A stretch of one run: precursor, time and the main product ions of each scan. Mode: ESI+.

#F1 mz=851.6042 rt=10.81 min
peak_mz | 851.6041 | 851.8073
intensity | 100 | 3

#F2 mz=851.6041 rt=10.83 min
peak_mz | 851.6037 | 851.7417 | 851.8071
intensity | 100 | 4 | 4

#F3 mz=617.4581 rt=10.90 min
peak_mz | 617.4583
intensity | 100

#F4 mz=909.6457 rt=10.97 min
peak_mz | 909.6454 | 909.8705
intensity | 100 | 3

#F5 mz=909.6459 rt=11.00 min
peak_mz | 909.6449 | 909.8697
intensity | 100 | 4

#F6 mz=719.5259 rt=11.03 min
peak_mz | 719.5253
intensity | 100

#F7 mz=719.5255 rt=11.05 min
peak_mz | 719.5254
intensity | 100

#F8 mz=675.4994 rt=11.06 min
peak_mz | 675.4998
intensity | 100

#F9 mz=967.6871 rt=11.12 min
peak_mz | 967.6862
intensity | 100

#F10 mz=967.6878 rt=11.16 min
peak_mz | 889.6808 | 967.6857
intensity | 2 | 100

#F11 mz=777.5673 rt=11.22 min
peak_mz | 149.9927 | 593.3436 | 777.5670
intensity | 1 | 1 | 100

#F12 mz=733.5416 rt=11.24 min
peak_mz | 733.5411
intensity | 100

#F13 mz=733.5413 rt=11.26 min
peak_mz | 733.5414
intensity | 100

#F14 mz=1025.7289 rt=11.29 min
peak_mz | 1025.7280 | 1025.9951
intensity | 100 | 4

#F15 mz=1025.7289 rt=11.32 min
peak_mz | 1025.7284
intensity | 100

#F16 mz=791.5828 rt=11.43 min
peak_mz | 791.5828 | 791.7110 | 791.7640
intensity | 100 | 3 | 3

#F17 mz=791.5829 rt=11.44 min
peak_mz | 791.5828 | 791.7637
intensity | 100 | 3

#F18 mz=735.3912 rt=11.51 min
peak_mz | 615.4438 | 616.4371 | 657.4937 | 728.9290 | 733.5225 | 735.3917
intensity | 3 | 1 | 1 | 1 | 1 | 100

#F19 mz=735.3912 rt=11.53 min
peak_mz | 547.9669 | 615.4402 | 616.4420 | 735.3916
intensity | 1 | 2 | 1 | 100

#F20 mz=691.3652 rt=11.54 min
peak_mz | 211.0943 | 407.2036 | 533.3820 | 571.4165 | 572.4146 | 691.3656
intensity | 1 | 1 | 1 | 3 | 1 | 100

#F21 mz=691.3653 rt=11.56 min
peak_mz | 407.1985 | 503.3686 | 571.4163 | 572.4139
intensity | 22 | 16 | 100 | 28

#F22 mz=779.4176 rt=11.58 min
peak_mz | 659.4639 | 779.4164
intensity | 2 | 100

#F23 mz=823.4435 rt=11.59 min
peak_mz | 283.2633 | 368.0764 | 703.4869 | 708.8006 | 823.4412
intensity | 3 | 1 | 3 | 1 | 100

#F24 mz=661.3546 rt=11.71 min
peak_mz | 489.3520 | 541.4041 | 542.4071 | 581.3940 | 661.3544
intensity | 1 | 3 | 1 | 1 | 100

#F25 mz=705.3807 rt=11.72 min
peak_mz | 195.0983 | 211.0932 | 421.2182 | 517.3801 | 533.3769 | 585.4310 | 586.4325 | 705.3810
intensity | 1 | 1 | 1 | 1 | 1 | 3 | 1 | 100

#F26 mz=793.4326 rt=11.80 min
peak_mz | 88.9325 | 92.0145 | 141.0705 | 142.9737 | 197.8440 | 217.1606 | 244.8657 | 347.2175 | 380.1926 | 497.3023 | 673.4739 | 793.4301
intensity | 1 | 1 | 1 | 1 | 1 | 1 | 1 | 1 | 1 | 4 | 3 | 100

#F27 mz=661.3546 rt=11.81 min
peak_mz | 80.8935 | 81.0749 | 148.0062 | 167.0478 | 195.0981 | 211.9472 | 214.1524 | 229.9210 | 285.2836 | 335.2184 | 349.2332 | 377.1901 | 489.3471 | 501.8270 | 517.3804 | 541.4056 | 661.3452
intensity | 1 | 1 | 1 | 1 | 1 | 1 | 1 | 1 | 1 | 1 | 1 | 2 | 2 | 1 | 1 | 3 | 100

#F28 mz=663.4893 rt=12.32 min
peak_mz | 68.9748 | 71.9484 | 95.0851 | 99.0204 | 102.1051 | 128.0312 | 185.0263 | 196.0178 | 229.7940 | 283.2605 | 294.8474 | 334.2345 | 365.6844 | 407.2345 | 417.4359 | 421.2659 | 435.2795 | 439.1960 | 473.7950 | 484.4113 | 495.2637 | 514.3892 | 551.3234 | 558.4399 | 576.4579 | 601.4843 | 645.4734 | 663.4858
intensity | 2 | 2 | 2 | 1 | 2 | 6 | 2 | 2 | 2 | 2 | 2 | 2 | 2 | 3 | 2 | 21 | 3 | 4 | 2 | 2 | 12 | 2 | 5 | 3 | 16 | 2 | 5 | 100

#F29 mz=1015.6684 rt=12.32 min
peak_mz | 104.1286 | 237.0997 | 252.7305 | 605.3649 | 651.0682 | 715.4677 | 738.4121 | 1004.5749 | 1015.6650
intensity | 6 | 6 | 6 | 30 | 6 | 10 | 6 | 6 | 100

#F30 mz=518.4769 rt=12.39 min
peak_mz | 53.0409 | 53.0560 | 63.9883 | 68.9650 | 89.0357 | 113.0394 | 126.8786 | 311.2937 | 433.9584 | 518.4789
intensity | 7 | 7 | 8 | 8 | 10 | 8 | 8 | 92 | 8 | 100

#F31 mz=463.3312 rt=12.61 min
peak_mz | 109.1011 | 239.0809 | 251.0806 | 350.1978 | 351.2057 | 363.2063 | 364.2093 | 445.3225 | 463.3268
intensity | 3 | 13 | 46 | 87 | 100 | 7 | 25 | 3 | 51

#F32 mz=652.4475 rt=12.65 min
peak_mz | 59.0185 | 82.0406 | 91.9427 | 111.0195 | 114.0501 | 124.1119 | 132.9420 | 156.0971 | 168.9443 | 198.9910 | 248.7364 | 264.0553 | 269.7726 | 283.2630 | 292.7210 | 311.2941 | 334.7290 | 383.1391 | 439.2022 | 448.3310 | 486.3893 | 495.2645 | 514.4202 | 539.5850 | 551.3265 | 607.3840 | 652.4468
intensity | 3 | 3 | 4 | 3 | 3 | 5 | 3 | 3 | 3 | 3 | 3 | 3 | 3 | 6 | 3 | 7 | 4 | 3 | 27 | 3 | 3 | 100 | 3 | 3 | 34 | 4 | 7

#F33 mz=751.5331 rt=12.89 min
peak_mz | 89.0593 | 102.0562 | 106.0992 | 120.9131 | 145.8450 | 152.8438 | 164.9490 | 212.0272 | 217.1240 | 295.3547 | 384.0346 | 454.2164 | 459.1142 | 469.2762 | 497.3019 | 523.3170 | 528.7661 | 580.3558 | 674.5772 | 706.4961 | 720.8584 | 751.5243
intensity | 6 | 6 | 6 | 5 | 5 | 5 | 5 | 5 | 6 | 7 | 6 | 5 | 6 | 53 | 6 | 18 | 6 | 17 | 6 | 12 | 6 | 100

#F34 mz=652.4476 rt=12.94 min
peak_mz | 51.0188 | 53.0822 | 53.9031 | 57.9028 | 58.9297 | 88.9014 | 90.1013 | 132.1199 | 182.8452 | 241.1404 | 259.2382 | 283.2628 | 397.1564 | 467.2327 | 487.9969 | 537.3106 | 594.2545
intensity | 4 | 3 | 3 | 3 | 3 | 3 | 3 | 3 | 4 | 6 | 4 | 8 | 12 | 45 | 3 | 100 | 4

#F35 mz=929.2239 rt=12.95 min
peak_mz | 97.0655 | 138.0490 | 189.1773 | 204.8897 | 221.8476 | 326.0907 | 368.0946 | 385.2320 | 481.8421 | 486.1854 | 547.9950 | 702.7468 | 929.2212
intensity | 6 | 5 | 6 | 6 | 7 | 7 | 6 | 6 | 6 | 8 | 6 | 7 | 100

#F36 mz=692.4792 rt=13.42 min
peak_mz | 89.9753 | 103.0487 | 104.8915 | 106.0282 | 106.9113 | 123.1153 | 280.2626 | 296.1917 | 309.2776 | 311.2922 | 317.7401 | 368.1003 | 417.3682 | 423.1668 | 428.3403 | 479.2330 | 479.7512 | 535.2954 | 591.3582 | 647.4104 | 649.8173
intensity | 4 | 5 | 4 | 4 | 4 | 5 | 11 | 4 | 59 | 10 | 4 | 4 | 4 | 7 | 6 | 74 | 4 | 100 | 45 | 13 | 4

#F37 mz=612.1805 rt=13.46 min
peak_mz | 91.0570 | 114.0730 | 149.0445 | 167.0553 | 221.0846 | 239.0945 | 240.0950 | 241.0916 | 270.9763 | 283.2628 | 284.2661 | 285.0085 | 286.0089 | 287.0092 | 299.0610 | 300.0617 | 301.0585 | 303.0204 | 305.0193 | 346.9746 | 355.0691 | 356.0697 | 357.0669 | 373.0779 | 374.0807 | 375.0778 | 417.0327 | 420.9927
intensity | 41 | 12 | 10 | 31 | 8 | 52 | 17 | 27 | 7 | 37 | 39 | 20 | 7 | 15 | 35 | 15 | 34 | 12 | 11 | 8 | 61 | 36 | 100 | 11 | 9 | 19 | 10 | 18

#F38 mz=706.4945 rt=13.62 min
peak_mz | 71.0861 | 75.0504 | 237.0551 | 355.8335 | 437.1868 | 493.2482 | 538.3781 | 549.3099 | 561.4732 | 604.8459 | 605.3725 | 661.4337
intensity | 3 | 3 | 4 | 4 | 7 | 72 | 3 | 100 | 3 | 3 | 49 | 7

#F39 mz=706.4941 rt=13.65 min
peak_mz | 114.0780 | 119.0265 | 164.8565 | 168.8141 | 236.1248 | 268.7368 | 283.3080 | 322.1204 | 342.1430 | 374.1341 | 487.8855 | 493.2480 | 549.3094 | 562.5370 | 605.3750
intensity | 5 | 5 | 5 | 5 | 5 | 5 | 5 | 6 | 7 | 5 | 6 | 94 | 100 | 5 | 29

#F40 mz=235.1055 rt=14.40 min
peak_mz | 111.0532 | 113.9636 | 131.9738 | 147.1163 | 151.0387 | 154.9897 | 175.0752 | 175.1101 | 189.1270 | 191.0861 | 211.9280 | 217.1217 | 217.1584 | 229.9277 | 235.1061
intensity | 16 | 1 | 2 | 1 | 49 | 2 | 1 | 1 | 1 | 1 | 1 | 1 | 2 | 2 | 100

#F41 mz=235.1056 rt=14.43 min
peak_mz | 111.0531 | 113.9632 | 131.9742 | 151.0385 | 154.9887 | 179.1065 | 189.1282 | 199.1472 | 211.9271 | 217.0852 | 217.1225 | 217.1570 | 217.1944 | 229.9279 | 235.1059
intensity | 16 | 2 | 2 | 48 | 1 | 1 | 2 | 1 | 1 | 1 | 2 | 2 | 1 | 1 | 100

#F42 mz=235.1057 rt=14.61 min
peak_mz | 111.0532 | 113.9634 | 131.9741 | 133.1007 | 151.0386 | 175.1122 | 193.0862 | 211.9292 | 217.0853 | 217.1226 | 217.1577 | 235.1059
intensity | 16 | 1 | 1 | 1 | 46 | 1 | 1 | 1 | 2 | 1 | 2 | 100

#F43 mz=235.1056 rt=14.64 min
peak_mz | 111.0531 | 113.9627 | 131.9730 | 151.0385 | 179.1048 | 189.1262 | 217.0846 | 217.1206 | 217.1568 | 235.1059
intensity | 17 | 1 | 1 | 51 | 1 | 1 | 2 | 2 | 2 | 100

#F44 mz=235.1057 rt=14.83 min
peak_mz | 111.0532 | 131.9746 | 151.0386 | 159.1168 | 175.0757 | 175.1120 | 175.1483 | 217.0872 | 217.1226 | 217.1583 | 229.9285 | 235.1061
intensity | 17 | 1 | 45 | 1 | 1 | 1 | 1 | 1 | 2 | 2 | 1 | 100

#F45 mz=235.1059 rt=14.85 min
peak_mz | 111.0533 | 131.9734 | 151.0387 | 175.1106 | 189.1268 | 217.0852 | 217.1220 | 217.1581 | 235.1062
intensity | 17 | 2 | 51 | 1 | 1 | 1 | 1 | 2 | 100

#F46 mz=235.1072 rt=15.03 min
peak_mz | 111.0533 | 151.0388 | 175.1115 | 189.1270 | 217.0863 | 217.1211 | 217.1579 | 235.1061
intensity | 16 | 46 | 1 | 1 | 1 | 2 | 2 | 100

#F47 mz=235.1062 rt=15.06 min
peak_mz | 111.0532 | 147.0802 | 151.0385 | 151.0750 | 161.0954 | 175.1121 | 189.0913 | 189.1273 | 189.1637 | 217.0858 | 217.1233 | 217.1576 | 235.1058
intensity | 17 | 1 | 45 | 1 | 1 | 1 | 1 | 1 | 1 | 1 | 1 | 2 | 100

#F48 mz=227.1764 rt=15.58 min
peak_mz | 100.1116 | 117.1381 | 209.1643 | 227.1749
intensity | 61 | 2 | 44 | 100

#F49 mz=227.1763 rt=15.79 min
peak_mz | 100.1116 | 117.1380 | 209.1642 | 227.1748
intensity | 62 | 2 | 41 | 100

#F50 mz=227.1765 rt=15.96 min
peak_mz | 100.1116 | 117.1380 | 209.1644 | 227.1749
intensity | 63 | 2 | 41 | 100

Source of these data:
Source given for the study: environmental samples
MS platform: LTQ Orbitrap Elite
Sample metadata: material: sea spray aerosol on filter
Dataset: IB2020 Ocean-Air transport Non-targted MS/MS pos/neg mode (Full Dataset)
